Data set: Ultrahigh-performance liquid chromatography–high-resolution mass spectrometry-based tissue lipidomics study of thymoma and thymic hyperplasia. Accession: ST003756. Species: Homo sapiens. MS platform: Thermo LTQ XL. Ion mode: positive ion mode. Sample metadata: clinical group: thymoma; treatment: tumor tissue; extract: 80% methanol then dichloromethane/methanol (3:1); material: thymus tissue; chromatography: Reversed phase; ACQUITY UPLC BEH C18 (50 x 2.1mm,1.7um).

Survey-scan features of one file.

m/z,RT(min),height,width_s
818.568,7.92,8.4e3,10
186.044,7.94,6.1e4,53
338.342,7.94,4.8e4,20
304.300,7.94,1.7e4,16
794.664,7.94,1.7e4,15
228.196,7.94,1.4e4,14
356.352,7.94,1.2e4,15
794.500,7.94,9.6e3,8
795.588,7.95,3.5e4,7
810.578,7.95,1.9e4,6
794.560,7.95,1.9e4,11
912.645,7.95,1.8e4,13
794.512,7.95,1.1e4,14
177.034,7.97,7.3e4,69
768.566,7.97,6.9e4,5
406.329,7.97,3.5e4,13
795.635,7.97,3.2e4,7
200.053,7.97,1.9e4,6
770.578,7.97,1.7e4,8
608.524,7.97,1.6e4,8
769.631,7.97,1.5e4,16
943.842,7.97,1.2e4,5
768.684,7.97,1.2e4,18
758.547,7.97,1.2e4,8
729.590,7.97,9.7e3,18
184.073,7.97,8.8e3,14
704.560,7.98,9.2e4,11
833.652,7.98,6.1e4,8
583.577,7.98,4.4e4,6
794.641,7.98,3.6e4,13
198.185,7.98,2.6e4,5
422.302,7.98,1.8e4,14
611.188,7.98,1.6e4,5
768.530,7.98,1.3e4,5
552.305,7.98,1.1e4,22
384.338,7.98,1.1e4,5
520.508,8.00,8.2e4,8
1076.030,8.00,2.9e4,5
921.857,8.00,1.6e4,6
1098.014,8.00,1.5e4,5
560.500,8.01,2.8e4,7
906.593,8.01,1.4e4,6
576.475,8.01,1.2e4,8
782.604,8.03,4.5e4,19
200.058,8.03,2.4e4,4
771.589,8.03,1.3e4,6
750.598,8.03,1.1e4,6
727.549,8.04,2.7e4,7
538.534,8.04,1.9e4,8
734.632,8.06,9.4e4,5
838.558,8.06,9.0e4,12
756.551,8.06,6.6e4,12
429.509,8.06,2.2e4,6
773.526,8.06,1.5e4,9
735.231,8.06,1.1e4,4
735.619,8.07,5.0e4,16
734.444,8.07,4.9e4,8
734.691,8.07,4.1e4,10
753.563,8.07,4.0e4,11
734.763,8.07,3.6e4,6
200.055,8.07,3.5e4,11
734.462,8.07,3.3e4,12
770.622,8.07,3.2e4,4
734.388,8.07,3.2e4,10
744.609,8.07,2.6e4,8
735.413,8.07,1.5e4,11
1117.907,8.07,1.2e4,5
734.199,8.07,9.1e3,4
734.701,8.09,5.4e4,8
846.636,8.09,2.6e4,10
758.590,8.09,2.2e4,4
730.576,8.09,2.0e4,23
735.434,8.09,2.0e4,6
850.536,8.09,1.9e4,12
734.882,8.09,1.5e4,8
745.561,8.09,1.3e4,5
734.941,8.09,1.3e4,10
758.626,8.09,1.1e4,9
735.025,8.09,1.0e4,9
772.523,8.10,3.4e4,10
761.654,8.10,2.9e4,4
734.369,8.10,2.3e4,9
734.331,8.10,1.9e4,8
734.321,8.10,1.7e4,8
734.264,8.10,1.5e4,7
736.888,8.10,1.4e4,13
735.325,8.10,1.4e4,5
734.958,8.10,1.3e4,9
756.591,8.10,1.2e4,5
840.561,8.10,1.0e4,12
163.128,8.10,9.9e3,6
752.561,8.12,9.2e4,10
198.187,8.12,6.8e4,9
770.589,8.12,6.6e4,6
183.645,8.12,6.2e4,12
733.616,8.12,4.3e4,13
769.609,8.12,3.9e4,10
183.896,8.12,2.6e4,12
429.516,8.12,2.4e4,4
966.406,8.12,2.2e4,4
734.873,8.12,1.9e4,10
618.502,8.12,1.8e4,4
734.226,8.12,1.7e4,6
183.770,8.12,1.6e4,8
734.914,8.12,1.6e4,8
734.285,8.12,1.5e4,5
797.627,8.12,1.5e4,7
241.604,8.12,1.5e4,4
315.564,8.12,1.2e4,4
734.237,8.12,8.5e3,4
700.529,8.13,8.9e4,12
200.055,8.13,4.3e4,4
734.892,8.13,1.4e4,6
734.925,8.13,1.3e4,8
792.741,8.13,1.1e4,11
735.641,8.14,5.6e4,11
734.477,8.14,4.7e4,11
735.441,8.14,2.4e4,9
735.457,8.14,2.2e4,5
728.826,8.14,9.0e3,9
734.663,8.16,5.3e4,11
186.855,8.16,3.0e4,13
166.130,8.16,2.3e4,9
186.983,8.16,1.5e4,9
735.392,8.16,1.3e4,6
818.521,8.16,1.0e4,14
166.019,8.17,3.3e4,8
760.798,8.17,3.1e4,4
762.630,8.17,2.2e4,5
186.977,8.17,1.4e4,11
761.534,8.19,7.4e4,19
761.509,8.19,4.6e4,18
768.606,8.19,4.6e4,11
760.319,8.19,2.6e4,14
734.714,8.19,2.4e4,5
761.387,8.19,2.0e4,11
761.337,8.19,1.8e4,7
763.381,8.19,1.1e4,7
760.695,8.20,1.0e5,16
761.500,8.20,5.8e4,18
760.847,8.20,3.5e4,16
800.215,8.20,2.6e4,12
761.448,8.20,2.6e4,26
966.423,8.20,2.4e4,6
764.611,8.20,2.2e4,12
760.267,8.20,2.1e4,14
761.221,8.20,2.1e4,13
760.164,8.20,1.8e4,7
760.205,8.20,1.5e4,7
198.106,8.20,1.5e4,19
761.474,8.22,3.8e4,16
761.005,8.22,2.1e4,8
761.210,8.22,2.0e4,17
761.019,8.22,1.9e4,13
524.635,8.22,9.5e3,5
283.742,8.23,9.5e4,60
168.910,8.23,5.1e4,7
760.897,8.23,4.2e4,12
760.346,8.23,3.6e4,13
760.275,8.23,3.4e4,17
760.290,8.23,3.1e4,10
760.907,8.23,2.7e4,17
761.079,8.23,2.7e4,6
761.052,8.23,2.3e4,13
799.543,8.23,2.0e4,25
761.894,8.23,1.8e4,11
761.262,8.23,1.8e4,6
761.821,8.23,1.7e4,18
763.328,8.23,1.2e4,11
190.149,8.25,9.3e4,24
761.654,8.25,8.2e4,15
198.186,8.25,7.6e4,11
169.021,8.25,5.8e4,7
761.691,8.25,5.8e4,15
190.400,8.25,4.0e4,23
727.549,8.25,3.8e4,10
761.425,8.25,3.5e4,9
760.886,8.25,3.5e4,16
761.706,8.25,3.4e4,19
761.378,8.25,3.2e4,6
760.957,8.25,3.2e4,7
760.330,8.25,3.1e4,8
760.925,8.25,3.0e4,12
429.524,8.25,2.9e4,6
876.552,8.25,2.7e4,22
760.972,8.25,2.5e4,10
772.077,8.25,2.4e4,9
761.329,8.25,2.4e4,10
760.157,8.25,2.2e4,10
760.172,8.25,2.2e4,11
759.071,8.25,2.1e4,12
761.230,8.25,2.0e4,5
766.587,8.25,2.0e4,10
761.878,8.25,1.9e4,8
241.609,8.25,1.7e4,6
283.839,8.25,1.4e4,16
761.483,8.26,4.8e4,16
760.941,8.26,2.7e4,7
760.914,8.26,2.5e4,18
760.142,8.26,1.6e4,4
761.643,8.28,7.6e4,14
769.555,8.28,4.8e4,15
761.683,8.28,3.9e4,8
798.540,8.28,3.5e4,13
760.303,8.28,3.4e4,7
190.274,8.28,3.4e4,12
779.557,8.28,2.4e4,14
754.534,8.28,2.0e4,14
761.202,8.28,1.9e4,6
765.598,8.28,1.7e4,13
762.883,8.28,1.6e4,11
198.268,8.28,1.5e4,24
174.467,8.28,1.4e4,6
294.577,8.28,9.8e3,6
760.504,8.29,8.9e4,9
761.544,8.29,8.6e4,20
761.520,8.29,8.1e4,12
761.667,8.29,5.7e4,11
760.865,8.29,4.2e4,9
760.354,8.29,4.1e4,5
760.322,8.29,3.4e4,10
760.338,8.29,2.7e4,19
760.255,8.29,2.7e4,9
760.230,8.29,2.6e4,11
760.964,8.29,2.4e4,17
966.438,8.29,2.1e4,8
760.988,8.29,1.8e4,8
766.715,8.29,1.6e4,20
762.473,8.29,1.4e4,6
760.499,8.31,8.8e4,19
760.418,8.31,4.3e4,13
760.283,8.31,3.5e4,18
761.738,8.31,2.8e4,11
800.227,8.31,2.7e4,7
760.949,8.31,2.6e4,10
196.252,8.31,2.6e4,13
760.937,8.31,2.2e4,16
761.098,8.31,2.0e4,16
761.251,8.31,2.0e4,6
190.650,8.31,1.4e4,18
762.044,8.31,1.1e4,8
768.552,8.32,8.7e4,14
764.595,8.32,8.3e4,20
811.631,8.32,7.7e4,18
760.473,8.32,7.4e4,14
810.524,8.32,6.2e4,13
200.059,8.32,6.1e4,8
810.688,8.32,3.6e4,14
760.402,8.32,3.1e4,20
762.522,8.32,2.0e4,10
760.981,8.32,1.9e4,12
564.535,8.32,1.4e4,7
315.573,8.32,1.4e4,8
283.548,8.32,1.1e4,14
810.536,8.33,6.3e4,18
811.675,8.33,3.7e4,17
810.721,8.33,3.3e4,18
429.529,8.33,2.7e4,9
877.556,8.33,1.9e4,13
811.500,8.33,1.8e4,4
399.769,8.33,1.6e4,14
770.558,8.33,1.5e4,13
241.611,8.33,1.3e4,8
811.652,8.35,5.8e4,7
810.486,8.35,4.0e4,11
797.084,8.35,2.3e4,12
810.426,8.35,2.1e4,16
761.791,8.35,2.0e4,9
174.578,8.35,1.6e4,9
196.371,8.35,1.2e4,9
757.624,8.36,8.0e4,14
804.567,8.36,2.1e4,11
760.258,8.36,1.5e4,8
819.609,8.36,1.1e4,4
706.575,8.38,8.1e4,17
787.629,8.38,4.7e4,9
202.653,8.38,4.5e4,15
273.494,8.38,2.9e4,18
848.557,8.38,2.8e4,19
202.903,8.38,2.2e4,13
844.535,8.38,1.8e4,33
810.834,8.38,1.4e4,8
792.745,8.38,1.2e4,8
320.975,8.38,8.6e3,6
198.188,8.39,7.0e4,8
200.055,8.39,4.6e4,17
812.546,8.39,3.4e4,13
822.626,8.39,3.0e4,19
429.542,8.39,2.9e4,19
888.645,8.39,2.7e4,11
635.543,8.39,2.3e4,11
926.569,8.39,1.8e4,6
241.617,8.39,1.5e4,13
794.569,8.41,1.0e5,12
810.673,8.41,7.5e4,19
786.667,8.41,5.1e4,4
810.500,8.41,4.8e4,11
786.555,8.41,3.8e4,9
833.583,8.41,3.0e4,14
811.712,8.41,2.9e4,11
810.459,8.41,2.7e4,15
810.737,8.41,2.0e4,14
618.539,8.41,1.9e4,19
196.903,8.41,1.7e4,7
810.415,8.41,1.6e4,3
315.584,8.41,1.5e4,19
810.803,8.41,1.5e4,7
198.108,8.41,1.5e4,16
198.270,8.41,1.3e4,16
1143.928,8.41,1.0e4,9
810.659,8.42,5.8e4,10
932.620,8.42,4.2e4,10
810.711,8.42,3.9e4,16
770.621,8.42,3.5e4,27
786.461,8.42,2.2e4,12
787.713,8.42,1.8e4,8
199.619,8.42,1.1e4,14
634.540,8.44,4.4e4,14
738.544,8.44,4.2e4,12
786.742,8.44,1.9e4,10
761.312,8.44,1.4e4,6
832.580,8.45,5.5e4,16
200.051,8.45,3.9e4,4
772.080,8.45,1.9e4,11
811.563,8.47,4.7e4,7
933.625,8.47,2.5e4,14
786.752,8.47,2.3e4,11
906.606,8.47,1.9e4,26
761.732,8.47,1.8e4,6
241.620,8.47,1.3e4,19
720.580,8.47,1.1e4,7
760.525,8.48,9.1e4,20
786.538,8.48,6.2e4,14
734.513,8.48,3.2e4,21
786.513,8.48,3.0e4,12
761.682,8.48,1.9e4,34
762.529,8.48,1.5e4,9
811.649,8.49,7.4e4,10
198.192,8.49,5.9e4,3
786.530,8.49,5.1e4,9
786.447,8.49,2.1e4,6
786.472,8.49,2.1e4,13
880.589,8.49,1.6e4,11
805.068,8.49,1.6e4,11
792.756,8.49,1.1e4,6
846.636,8.51,1.5e4,8
735.545,8.52,2.8e4,19
761.429,8.52,1.1e4,4
228.196,8.52,1.0e4,7
539.522,8.54,6.6e4,14
818.603,8.54,5.6e4,14
761.359,8.54,1.3e4,10
190.909,8.54,9.1e3,17
734.473,8.55,2.1e4,9
734.662,8.55,1.7e4,18
760.847,8.55,1.6e4,4
200.050,8.55,1.1e4,12
847.640,8.55,8.9e3,8
198.191,8.57,4.6e4,5
761.538,8.57,3.2e4,6
734.645,8.57,3.2e4,15
872.650,8.57,3.2e4,13
734.523,8.57,3.1e4,18
734.491,8.57,2.0e4,8
735.511,8.57,1.8e4,16
760.385,8.57,1.7e4,4
757.556,8.57,1.6e4,8
811.541,8.57,1.5e4,16
183.896,8.57,9.2e3,10
748.535,8.57,9.2e3,7
785.086,8.57,9.0e3,8
862.630,8.58,8.8e4,19
734.549,8.58,7.6e4,20
813.637,8.58,3.8e4,7
808.620,8.58,2.7e4,13
734.669,8.58,1.6e4,8
701.532,8.58,1.2e4,16
759.607,8.58,1.2e4,8
774.544,8.58,1.2e4,10
358.368,8.58,1.1e4,7
736.608,8.58,1.0e4,11
187.126,8.58,8.8e3,6
743.544,8.58,8.6e3,6
777.562,8.60,4.5e4,18
763.612,8.60,2.9e4,8
761.504,8.60,2.8e4,12
772.524,8.60,1.4e4,17
760.936,8.60,1.3e4,11
756.592,8.60,1.2e4,7
761.342,8.60,9.4e3,10
760.996,8.60,8.8e3,8
122.125,8.60,8.5e3,9
760.476,8.61,3.8e4,23
734.622,8.61,3.7e4,9
756.554,8.61,2.7e4,17
738.582,8.61,1.6e4,22
804.566,8.61,1.5e4,6
760.946,8.61,1.1e4,9
850.536,8.61,1.0e4,7
406.329,8.61,1.0e4,11
